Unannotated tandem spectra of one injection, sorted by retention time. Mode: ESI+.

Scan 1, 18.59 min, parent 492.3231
483.919[66%]; 475.306[100%]; 474.340[26%]; 471.238[3%]; 449.163[3%]; 447.316[27%]; 444.496[2%]; 439.262[3%]; 436.382[3%]; 432.179[3%]; 419.286[5%]; 418.292[3%]; 407.125[5%]; 339.422[2%]

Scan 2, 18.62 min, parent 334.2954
317.170[7%]; 316.329[36%]; 274.219[13%]; 254.225[6%]; 215.159[5%]; 211.198[11%]; 193.084[5%]; 177.099[5%]; 176.156[9%]; 151.176[6%]; 133.025[6%]; 131.046[100%]; 112.998[38%]; 85.067[7%]

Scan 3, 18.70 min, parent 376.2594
359.236[100%]; 358.363[80%]; 341.212[22%]; 334.150[17%]; 332.266[24%]; 331.301[58%]; 319.135[24%]; 317.223[35%]; 313.172[34%]; 295.131[14%]; 292.334[23%]; 291.011[14%]; 257.303[13%]; 134.941[14%]

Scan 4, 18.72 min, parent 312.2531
295.211[4%]; 294.205[13%]; 284.268[100%]; 276.339[4%]; 256.265[6%]; 234.185[4%]; 233.178[4%]; 214.239[71%]; 154.036[51%]; 151.102[4%]; 141.091[10%]; 135.989[3%]; 135.097[4%]; 83.059[12%]

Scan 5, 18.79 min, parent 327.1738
310.334[18%]; 309.361[100%]; 299.368[16%]; 298.351[54%]; 291.204[20%]; 281.348[14%]; 271.252[53%]; 251.102[99%]; 249.184[50%]; 223.073[17%]; 209.155[17%]; 205.164[20%]; 183.141[17%]; 105.013[28%]

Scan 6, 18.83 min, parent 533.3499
524.909[22%]; 522.584[13%]; 516.489[11%]; 515.382[100%]; 497.445[11%]; 488.377[25%]; 487.515[17%]; 475.232[25%]; 473.450[27%]; 457.461[20%]; 448.158[17%]; 413.327[28%]; 311.278[13%]; 291.162[11%]

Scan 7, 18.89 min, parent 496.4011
479.524[7%]; 478.451[100%]; 451.453[14%]; 441.320[10%]; 184.051[89%]

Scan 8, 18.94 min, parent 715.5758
715.567[28%]; 699.609[26%]; 697.556[36%]; 670.361[28%]; 657.626[100%]; 656.539[22%]; 655.479[24%]; 639.542[43%]; 627.864[26%]; 622.471[28%]; 589.406[23%]; 586.545[63%]; 567.381[35%]; 314.181[27%]

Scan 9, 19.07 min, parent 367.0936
350.248[7%]; 349.291[92%]; 340.162[31%]; 339.380[9%]; 331.221[14%]; 325.325[14%]; 321.257[13%]; 311.174[20%]; 309.054[100%]; 307.262[9%]; 245.125[16%]; 241.066[61%]; 237.199[10%]; 195.086[20%]

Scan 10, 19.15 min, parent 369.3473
363.936[6%]; 346.142[5%]; 327.077[25%]; 310.736[5%]; 308.267[16%]; 258.928[6%]; 243.101[26%]; 183.822[7%]; 149.060[9%]; 128.954[8%]; 120.958[5%]; 109.102[6%]; 107.089[12%]; 106.086[100%]

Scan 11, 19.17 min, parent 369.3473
354.302[21%]; 352.385[76%]; 350.828[39%]; 327.202[33%]; 324.247[25%]; 313.248[35%]; 311.200[47%]; 285.079[28%]; 281.091[26%]; 247.182[33%]; 243.308[25%]; 239.294[21%]; 212.209[28%]; 106.089[100%]

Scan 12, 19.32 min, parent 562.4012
545.528[64%]; 544.394[100%]; 517.517[39%]; 503.335[21%]; 502.373[32%]; 501.461[27%]; 499.369[33%]; 490.723[21%]; 477.356[66%]; 475.184[52%]; 456.433[23%]; 443.390[23%]; 373.359[25%]; 359.684[37%]

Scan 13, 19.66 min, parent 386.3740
369.325[19%]; 368.271[20%]; 345.171[5%]; 342.173[7%]; 341.315[16%]; 328.313[100%]; 327.349[11%]; 326.299[4%]; 325.334[5%]; 323.397[13%]; 305.081[4%]; 271.331[5%]; 260.158[4%]; 256.261[4%]

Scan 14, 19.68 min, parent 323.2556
306.309[5%]; 305.274[100%]; 279.226[9%]; 268.237[41%]; 267.276[13%]; 265.245[13%]; 263.225[6%]; 211.019[11%]; 189.152[5%]; 179.150[6%]; 177.130[6%]; 165.202[7%]; 123.072[13%]; 96.956[11%]

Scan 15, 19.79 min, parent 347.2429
330.357[19%]; 329.333[52%]; 312.256[15%]; 311.307[12%]; 305.227[7%]; 291.206[100%]; 289.289[7%]; 263.099[7%]; 235.120[22%]; 227.195[7%]; 225.122[11%]; 208.136[23%]; 207.039[9%]; 191.104[9%]

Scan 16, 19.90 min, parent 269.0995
251.175[100%]; 233.176[73%]; 227.164[7%]; 223.164[6%]; 209.206[7%]; 191.153[6%]; 181.148[5%]; 165.147[8%]; 149.113[11%]; 137.104[11%]; 129.033[7%]; 125.164[5%]; 111.097[8%]; 109.076[7%]

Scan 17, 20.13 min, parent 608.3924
599.644[4%]; 591.392[15%]; 590.438[5%]; 552.504[3%]; 550.252[2%]; 549.348[3%]; 547.463[2%]; 524.315[4%]; 523.148[3%]; 481.098[3%]; 463.536[4%]; 370.233[2%]; 341.943[3%]; 183.986[100%]

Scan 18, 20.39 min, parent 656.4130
639.542[4%]; 638.477[8%]; 624.460[21%]; 623.142[4%]; 622.422[99%]; 612.459[4%]; 611.606[5%]; 607.522[100%]; 606.551[10%]; 600.372[7%]; 597.243[10%]; 579.457[7%]; 518.459[5%]; 184.069[4%]

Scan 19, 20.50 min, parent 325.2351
325.235[100%]; 282.317[3%]; 281.133[3%]; 268.170[2%]; 265.989[4%]; 221.096[3%]; 220.088[5%]; 219.115[2%]; 171.149[2%]; 161.096[2%]; 123.116[4%]; 109.101[4%]; 105.070[6%]; 105.033[3%]

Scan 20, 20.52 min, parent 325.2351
308.203[7%]; 307.239[100%]; 298.361[37%]; 289.321[20%]; 283.298[8%]; 269.277[13%]; 267.228[11%]; 265.104[11%]; 255.142[5%]; 223.245[5%]; 205.211[7%]; 181.142[5%]; 171.175[7%]; 161.138[5%]

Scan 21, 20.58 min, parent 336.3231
319.302[100%]; 304.191[3%]; 301.351[37%]; 280.241[8%]; 245.258[2%]; 226.143[3%]; 224.199[4%]; 212.233[3%]; 210.186[3%]; 198.204[4%]; 191.129[3%]; 170.129[4%]; 135.178[3%]; 122.884[2%]

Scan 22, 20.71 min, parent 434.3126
425.501[36%]; 417.372[80%]; 416.344[100%]; 399.476[15%]; 388.463[23%]; 378.363[41%]; 349.272[26%]; 325.053[14%]; 323.015[55%]; 321.046[34%]; 293.138[17%]; 225.025[18%]; 211.039[20%]; 203.162[29%]

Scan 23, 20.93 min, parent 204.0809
204.080[100%]; 177.070[1%]; 143.162[1%]

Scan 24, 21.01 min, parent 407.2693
390.341[13%]; 389.413[100%]; 371.254[26%]; 365.413[15%]; 362.354[9%]; 361.388[8%]; 351.322[12%]; 349.375[18%]; 347.393[23%]; 257.239[13%]; 239.221[21%]; 237.264[9%]; 149.119[12%]; 133.100[11%]

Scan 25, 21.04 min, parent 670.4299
653.442[7%]; 652.511[4%]; 638.460[33%]; 637.524[2%]; 636.500[100%]; 635.301[3%]; 622.428[2%]; 621.456[53%]; 620.483[7%]; 611.346[22%]; 593.448[30%]; 555.595[5%]; 487.370[3%]; 184.070[5%]

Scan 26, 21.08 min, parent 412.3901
349.004[28%]; 301.142[100%]; 301.110[28%]; 256.723[36%]; 242.095[92%]; 176.858[24%]; 155.064[27%]; 128.953[65%]

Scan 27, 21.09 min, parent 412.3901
395.427[100%]; 394.432[78%]; 371.146[14%]; 370.186[8%]; 354.394[15%]; 353.286[20%]; 352.326[28%]; 335.223[26%]; 331.893[12%]; 327.164[14%]; 321.292[16%]; 309.379[8%]; 295.291[10%]; 249.258[10%]

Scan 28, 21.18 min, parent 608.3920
600.015[14%]; 599.230[4%]; 591.497[15%]; 590.575[12%]; 564.587[2%]; 552.530[8%]; 550.394[3%]; 527.192[3%]; 524.463[13%]; 523.146[3%]; 496.458[4%]; 283.293[5%]; 184.036[100%]

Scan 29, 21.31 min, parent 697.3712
680.471[22%]; 679.530[54%]; 676.566[20%]; 663.273[24%]; 661.398[19%]; 639.490[100%]; 638.448[18%]; 473.372[21%]; 470.317[24%]; 452.010[18%]; 444.213[15%]; 440.415[37%]; 405.005[15%]; 323.367[15%]

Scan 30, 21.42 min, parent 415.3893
387.044[8%]; 359.177[44%]; 345.976[30%]; 344.976[100%]; 336.055[9%]; 326.966[63%]; 318.236[9%]; 301.289[9%]; 296.293[8%]; 257.086[9%]; 181.909[9%]; 173.847[8%]; 167.104[73%]; 128.953[22%]

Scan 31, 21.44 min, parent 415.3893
399.387[6%]; 398.421[8%]; 397.409[33%]; 370.440[15%]; 359.306[12%]; 352.382[100%]; 335.405[31%]; 327.148[10%]; 228.274[6%]; 226.211[8%]; 212.225[24%]; 210.155[20%]; 193.220[9%]; 142.173[16%]

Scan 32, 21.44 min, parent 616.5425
616.541[100%]; 601.512[1%]; 504.416[7%]; 503.414[12%]; 502.414[5%]; 501.413[1%]; 477.405[4%]; 476.402[6%]; 475.397[1%]; 462.418[3%]; 461.415[6%]; 460.413[2%]; 141.147[7%]; 140.143[17%]

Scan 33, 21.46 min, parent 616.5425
601.689[4%]; 599.532[5%]; 598.364[3%]; 505.417[4%]; 504.463[81%]; 503.447[100%]; 502.433[26%]; 477.456[24%]; 476.441[28%]; 475.434[5%]; 462.414[8%]; 461.479[9%]; 460.495[5%]; 140.143[5%]

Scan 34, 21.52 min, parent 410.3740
393.416[9%]; 392.392[20%]; 369.332[6%]; 366.364[2%]; 365.268[3%]; 352.395[17%]; 351.368[4%]; 350.344[100%]; 148.021[2%]

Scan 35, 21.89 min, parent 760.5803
743.683[100%]; 743.009[10%]; 655.690[2%]; 547.395[5%]; 309.231[2%]; 285.200[4%]; 184.102[24%]; 177.120[2%]

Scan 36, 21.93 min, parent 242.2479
226.201[19%]; 225.241[42%]; 224.199[100%]; 206.251[43%]; 201.948[14%]; 200.124[81%]; 197.858[14%]; 196.217[42%]; 182.103[51%]; 181.091[28%]; 180.104[14%]; 154.040[16%]; 150.149[22%]; 140.180[21%]

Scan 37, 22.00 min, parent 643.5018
643.501[100%]; 587.435[1%]; 571.446[1%]; 557.439[11%]; 531.376[37%]; 501.379[1%]; 489.378[10%]; 475.312[3%]; 445.315[20%]; 377.252[4%]

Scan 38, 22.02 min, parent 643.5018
625.551[4%]; 613.544[2%]; 587.607[3%]; 585.288[4%]; 557.508[21%]; 532.329[3%]; 531.390[100%]; 501.381[5%]; 489.371[4%]; 475.343[3%]; 445.431[18%]; 378.252[4%]; 377.286[2%]

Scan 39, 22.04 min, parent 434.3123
417.309[32%]; 416.416[100%]; 400.439[10%]; 398.383[10%]; 389.399[20%]; 376.339[61%]; 375.331[18%]; 374.275[22%]; 371.341[14%]; 324.866[14%]; 323.963[12%]; 322.964[44%]; 321.051[21%]; 294.879[10%]

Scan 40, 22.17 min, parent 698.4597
682.496[7%]; 681.409[4%]; 667.566[35%]; 666.225[7%]; 665.495[92%]; 655.418[3%]; 654.639[4%]; 650.532[100%]; 649.839[29%]; 640.524[4%]; 622.587[10%]; 311.320[3%]; 265.250[3%]; 184.067[11%]

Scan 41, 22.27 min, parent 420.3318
403.396[100%]; 402.720[11%]; 171.117[41%]

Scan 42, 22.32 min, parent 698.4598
667.720[3%]; 666.474[34%]; 664.532[89%]; 663.906[4%]; 649.510[100%]; 648.544[21%]; 639.444[3%]; 621.385[5%]; 184.063[4%]

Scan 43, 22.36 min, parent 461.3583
452.990[27%]; 444.322[24%]; 443.358[55%]; 425.352[9%]; 419.307[12%]; 418.332[100%]; 417.206[17%]; 405.351[18%]; 401.349[14%]; 400.400[7%]; 376.247[6%]; 374.318[15%]; 373.442[11%]; 349.272[12%]

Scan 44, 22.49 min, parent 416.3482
407.712[20%]; 400.374[13%]; 399.337[100%]; 398.421[81%]; 384.286[13%]; 381.272[18%]; 370.868[16%]; 361.190[49%]; 358.994[18%]; 356.347[17%]; 353.351[17%]; 339.300[25%]; 305.105[14%]; 132.975[14%]

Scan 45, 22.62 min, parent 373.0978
373.095[4%]; 357.067[100%]; 355.262[6%]; 287.007[38%]; 286.008[7%]; 285.010[14%]; 283.981[4%]; 272.747[5%]; 268.997[13%]; 246.962[9%]; 203.002[4%]; 163.151[4%]; 149.059[7%]; 128.953[7%]

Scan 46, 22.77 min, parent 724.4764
715.644[4%]; 707.509[2%]; 706.326[4%]; 692.549[37%]; 690.489[94%]; 675.513[100%]; 674.560[18%]; 647.583[11%]; 638.546[2%]; 637.466[12%]; 520.333[6%]; 184.046[6%]

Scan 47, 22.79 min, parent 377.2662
360.411[24%]; 359.437[100%]; 349.335[16%]; 345.228[10%]; 317.186[11%]; 303.318[16%]; 293.194[10%]; 289.201[13%]; 275.183[11%]; 207.162[11%]; 195.189[17%]; 193.204[10%]; 177.182[11%]; 123.081[19%]

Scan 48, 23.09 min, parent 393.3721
376.339[34%]; 375.391[100%]; 347.422[8%]; 335.332[9%]; 251.154[4%]; 233.191[9%]; 193.221[6%]; 191.236[8%]; 165.173[6%]; 151.138[18%]; 148.977[4%]; 123.074[6%]; 109.006[11%]; 95.039[5%]

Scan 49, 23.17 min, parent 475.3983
461.531[3%]; 460.435[17%]; 403.448[8%]; 364.340[6%]; 363.323[100%]; 321.331[23%]; 209.124[4%]

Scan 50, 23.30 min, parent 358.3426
303.076[42%]; 302.187[33%]; 298.309[32%]; 297.298[100%]; 280.296[50%]; 209.809[25%]; 198.069[28%]; 188.901[34%]; 178.951[28%]; 128.953[34%]; 120.943[27%]; 119.049[28%]; 117.046[23%]; 98.857[22%]

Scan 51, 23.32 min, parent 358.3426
341.289[100%]; 340.250[98%]; 330.396[19%]; 323.337[15%]; 317.006[18%]; 313.316[40%]; 303.202[56%]; 302.303[30%]; 276.181[12%]; 268.007[14%]; 263.095[14%]; 200.167[15%]; 159.096[16%]; 97.017[21%]

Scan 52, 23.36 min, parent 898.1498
881.207[11%]; 813.437[4%]; 542.110[57%]; 524.137[100%]; 506.130[4%]; 496.159[7%]; 340.017[21%]

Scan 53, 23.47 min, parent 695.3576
686.598[29%]; 678.706[63%]; 677.687[100%]; 659.677[22%]; 651.577[23%]; 637.788[20%]; 636.689[70%]; 621.646[19%]; 610.314[30%]; 597.674[31%]; 594.474[29%]; 547.652[18%]; 467.267[30%]; 369.211[19%]

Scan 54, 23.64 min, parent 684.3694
639.311[38%]; 638.309[5%]; 583.248[100%]; 582.246[33%]; 581.244[3%]; 569.401[7%]; 527.186[16%]; 526.182[11%]; 501.352[2%]; 395.089[3%]; 394.088[3%]; 359.030[4%]; 341.020[3%]; 184.073[8%]

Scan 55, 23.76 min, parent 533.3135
421.305[31%]; 420.307[43%]; 416.436[20%]; 392.323[100%]; 326.283[20%]; 259.049[23%]; 200.791[22%]; 141.106[20%]; 128.953[38%]; 98.934[18%]

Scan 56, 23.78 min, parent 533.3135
525.082[27%]; 516.411[34%]; 515.399[100%]; 497.341[9%]; 488.493[9%]; 475.464[19%]; 473.205[17%]; 448.250[13%]; 445.293[10%]; 433.420[7%]; 421.328[7%]; 420.351[24%]; 392.340[77%]; 296.225[7%]

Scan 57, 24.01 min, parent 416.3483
399.479[99%]; 398.426[81%]; 381.357[27%]; 361.297[11%]; 358.404[8%]; 355.432[8%]; 343.295[8%]; 339.355[25%]; 333.391[10%]; 331.371[14%]; 298.320[12%]; 297.328[100%]; 193.113[12%]; 136.987[7%]

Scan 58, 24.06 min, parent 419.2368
401.292[5%]; 341.298[2%]; 323.233[3%]; 297.168[100%]; 221.138[48%]; 219.120[7%]; 193.063[21%]; 181.044[3%]; 117.006[33%]

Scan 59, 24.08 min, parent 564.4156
547.393[5%]; 546.461[5%]; 509.411[6%]; 508.396[42%]; 481.482[14%]; 480.435[100%]; 424.445[2%]

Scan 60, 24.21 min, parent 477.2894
365.291[14%]; 323.294[9%]; 223.948[6%]; 192.898[6%]; 186.033[5%]; 161.194[8%]; 128.954[13%]; 122.832[7%]; 118.892[6%]; 102.127[100%]

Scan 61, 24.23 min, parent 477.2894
469.213[8%]; 460.415[32%]; 459.492[100%]; 447.503[10%]; 441.441[13%]; 433.323[8%]; 431.257[7%]; 421.295[24%]; 419.273[12%]; 417.347[24%]; 405.434[8%]; 403.404[13%]; 402.443[8%]; 365.393[36%]

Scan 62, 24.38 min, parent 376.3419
359.281[7%]; 358.319[14%]; 331.372[7%]; 293.343[3%]; 275.254[4%]; 261.309[3%]; 191.162[4%]; 149.094[3%]; 131.005[100%]; 113.020[36%]; 111.143[5%]; 97.043[3%]; 95.092[7%]; 83.078[10%]

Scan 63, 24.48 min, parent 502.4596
485.381[10%]; 484.492[2%]; 391.379[5%]; 390.401[100%]; 389.391[7%]; 363.373[38%]; 277.204[3%]; 251.204[3%]; 140.068[7%]

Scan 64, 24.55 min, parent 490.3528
482.241[5%]; 473.388[100%]; 472.489[21%]; 455.477[2%]; 445.455[4%]; 405.996[2%]; 378.467[2%]; 351.385[2%]; 347.207[17%]; 336.401[3%]

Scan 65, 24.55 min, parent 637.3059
637.305[13%]; 581.242[100%]; 525.180[36%]; 469.120[4%]; 393.086[13%]; 337.023[6%]; 185.077[6%]; 184.073[32%]

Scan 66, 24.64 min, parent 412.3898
383.159[6%]; 353.324[100%]; 352.320[9%]; 321.240[6%]; 301.140[21%]; 300.868[6%]; 193.102[10%]; 149.101[8%]; 148.097[24%]; 130.087[15%]; 128.953[10%]; 96.883[5%]

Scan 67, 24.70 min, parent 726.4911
709.564[5%]; 708.549[5%]; 694.532[31%]; 692.606[69%]; 677.559[100%]; 676.579[26%]; 667.504[7%]; 666.621[5%]; 659.647[6%]; 649.508[18%]; 641.592[2%]; 628.659[4%]; 568.482[2%]; 184.105[6%]

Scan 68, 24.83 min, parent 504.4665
504.465[100%]; 461.264[31%]; 443.253[4%]; 392.339[4%]; 391.337[9%]; 390.337[3%]; 365.330[3%]; 364.326[4%]; 363.324[2%]; 341.305[5%]; 195.004[1%]; 141.147[5%]; 140.144[7%]; 120.966[1%]

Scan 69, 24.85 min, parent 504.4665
487.539[12%]; 486.438[22%]; 462.431[7%]; 461.346[100%]; 459.480[5%]; 444.325[11%]; 443.338[99%]; 392.413[28%]; 391.427[37%]; 390.441[15%]; 365.424[12%]; 364.407[13%]; 363.668[6%]; 140.058[4%]

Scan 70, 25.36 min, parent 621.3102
603.653[4%]; 566.366[30%]; 565.324[100%]; 415.266[2%]

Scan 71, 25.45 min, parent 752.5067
735.577[10%]; 734.638[17%]; 720.596[23%]; 718.608[88%]; 703.596[100%]; 702.545[27%]; 692.484[5%]; 685.549[5%]; 675.665[13%]; 674.897[5%]; 667.707[7%]; 649.402[3%]; 548.196[7%]; 184.047[6%]

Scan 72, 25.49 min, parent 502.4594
494.052[2%]; 485.458[24%]; 484.460[9%]; 467.476[3%]; 442.351[5%]; 439.304[2%]; 417.279[4%]; 391.462[14%]; 390.381[100%]; 389.448[7%]; 377.274[27%]; 363.364[44%]; 251.126[9%]; 140.144[6%]

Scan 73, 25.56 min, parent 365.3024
348.410[23%]; 347.306[100%]; 329.322[23%]; 323.284[6%]; 307.244[14%]; 293.333[6%]; 291.328[9%]; 289.343[6%]; 243.215[10%]; 197.133[8%]; 191.113[6%]; 187.083[6%]; 123.019[9%]; 96.971[14%]

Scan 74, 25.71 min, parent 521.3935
504.416[56%]; 503.425[100%]; 486.467[6%]; 476.435[8%]; 475.520[15%]; 463.325[25%]; 462.329[8%]; 461.199[24%]; 447.434[12%]; 433.310[13%]; 417.393[7%]; 401.007[9%]; 351.408[8%]; 247.229[8%]

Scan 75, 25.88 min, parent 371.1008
364.669[13%]; 355.069[64%]; 342.363[27%]; 315.162[16%]; 310.285[14%]; 309.279[100%]; 296.331[18%]; 285.009[96%]; 268.264[43%]; 266.997[23%]; 217.122[30%]; 195.036[52%]; 128.953[19%]; 106.086[62%]

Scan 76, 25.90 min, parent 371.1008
355.047[100%]; 353.384[14%]; 329.166[4%]; 326.340[10%]; 315.263[8%]; 310.300[4%]; 309.379[12%]; 287.202[3%]; 268.296[7%]; 259.173[9%]; 241.172[4%]; 217.149[7%]; 147.006[6%]; 128.910[6%]

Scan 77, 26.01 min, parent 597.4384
580.557[100%]; 579.581[16%]; 553.311[6%]; 552.426[6%]; 541.313[4%]; 539.255[4%]; 537.310[7%]; 521.479[4%]; 513.292[6%]; 512.331[7%]; 490.176[6%]; 365.826[4%]; 227.843[7%]; 164.905[6%]

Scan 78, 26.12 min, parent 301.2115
284.243[31%]; 283.312[100%]; 270.292[7%]; 259.239[15%]; 255.224[13%]; 245.199[18%]; 243.272[24%]; 231.265[8%]; 227.256[34%]; 203.241[16%]; 191.038[8%]; 185.119[9%]; 161.049[7%]; 149.125[9%]

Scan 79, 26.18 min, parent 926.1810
909.182[11%]; 908.436[4%]; 865.823[3%]; 841.370[5%]; 570.202[45%]; 552.268[100%]; 551.445[2%]; 534.353[3%]; 524.298[4%]; 340.072[12%]

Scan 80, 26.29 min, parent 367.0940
350.401[8%]; 349.332[73%]; 340.029[41%]; 311.227[49%]; 309.037[100%]; 307.328[9%]; 293.291[16%]; 165.129[6%]; 151.130[8%]; 137.159[9%]; 123.065[21%]; 111.029[7%]; 109.090[8%]; 95.018[8%]

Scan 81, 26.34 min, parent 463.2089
463.211[43%]; 461.194[18%]; 459.176[5%]; 301.211[4%]; 224.979[100%]; 223.978[17%]; 222.977[3%]; 207.975[4%]; 184.889[5%]; 170.091[2%]; 144.927[3%]; 109.101[3%]; 107.087[2%]; 95.086[3%]

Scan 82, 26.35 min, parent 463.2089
446.259[98%]; 445.462[100%]; 444.661[15%]; 427.438[14%]; 421.307[11%]; 419.381[9%]; 417.343[13%]; 405.434[28%]; 403.349[44%]; 390.274[23%]; 389.382[15%]; 376.287[10%]; 301.333[8%]; 206.976[15%]

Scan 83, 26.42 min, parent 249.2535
232.156[4%]; 231.098[16%]; 207.164[3%]; 179.163[2%]; 165.116[6%]; 161.134[5%]; 151.099[4%]; 137.146[4%]; 132.065[100%]; 123.139[3%]; 118.059[27%]

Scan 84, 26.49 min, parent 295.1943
295.194[100%]; 277.212[1%]; 217.102[1%]; 151.148[1%]; 137.133[2%]; 123.117[2%]; 111.116[1%]; 109.101[2%]; 97.101[1%]; 95.085[2%]

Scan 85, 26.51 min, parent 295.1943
278.181[11%]; 277.315[100%]; 259.312[7%]; 251.010[7%]; 239.135[9%]; 221.179[10%]; 193.179[15%]; 151.119[14%]; 137.139[13%]; 123.119[13%]; 111.128[9%]; 97.127[15%]; 95.119[7%]; 83.066[8%]

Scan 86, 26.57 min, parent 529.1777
512.234[100%]; 511.566[70%]; 510.624[11%]; 487.565[4%]; 483.255[4%]; 473.394[8%]; 471.004[12%]; 469.397[9%]; 447.305[7%]; 444.219[18%]; 441.173[7%]; 413.324[4%]; 339.941[19%]; 155.043[5%]

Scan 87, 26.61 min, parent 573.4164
556.679[21%]; 555.604[100%]; 538.384[17%]; 529.541[15%]; 528.617[35%]; 513.369[19%]; 489.452[18%]; 488.482[17%]; 486.198[13%]; 441.317[14%]; 426.421[64%]; 345.313[16%]; 318.097[22%]; 295.125[29%]

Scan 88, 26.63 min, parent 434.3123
417.283[32%]; 416.484[100%]; 415.811[13%]; 377.343[11%]; 376.368[13%]; 371.237[19%]; 325.039[16%]; 322.987[39%]; 321.052[20%]; 179.070[28%]; 178.041[74%]; 169.138[12%]; 161.934[12%]; 136.910[15%]

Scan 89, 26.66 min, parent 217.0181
199.958[7%]; 199.155[55%]; 174.996[34%]; 174.218[8%]; 173.111[100%]; 161.183[5%]; 157.998[12%]; 157.171[87%]; 155.132[56%]; 143.161[8%]; 135.158[9%]; 130.041[6%]; 115.115[9%]; 114.112[5%]

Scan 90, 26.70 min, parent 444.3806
429.243[63%]; 427.355[67%]; 426.409[100%]; 399.379[34%]; 389.334[28%]; 388.239[19%]; 386.256[25%]; 384.414[29%]; 381.421[22%]; 359.290[35%]; 330.267[20%]; 325.402[48%]; 301.257[36%]; 284.915[19%]

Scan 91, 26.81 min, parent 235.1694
218.172[6%]; 217.146[100%]; 193.126[13%]; 190.140[10%]; 189.233[20%]; 179.164[50%]; 175.179[22%]; 156.940[10%]; 151.146[23%]; 137.162[7%]; 131.087[90%]; 119.043[10%]; 118.094[85%]; 95.023[9%]

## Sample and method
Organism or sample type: Homo sapiens
Mass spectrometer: LTQ Orbitrap Velos
Study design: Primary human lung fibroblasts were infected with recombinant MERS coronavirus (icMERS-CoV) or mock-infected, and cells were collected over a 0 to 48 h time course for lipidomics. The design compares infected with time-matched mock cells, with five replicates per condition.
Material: primary lung fibroblasts
Time: 24 h
Method: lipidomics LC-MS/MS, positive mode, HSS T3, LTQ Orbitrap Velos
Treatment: icMERS-CoV infection
Project: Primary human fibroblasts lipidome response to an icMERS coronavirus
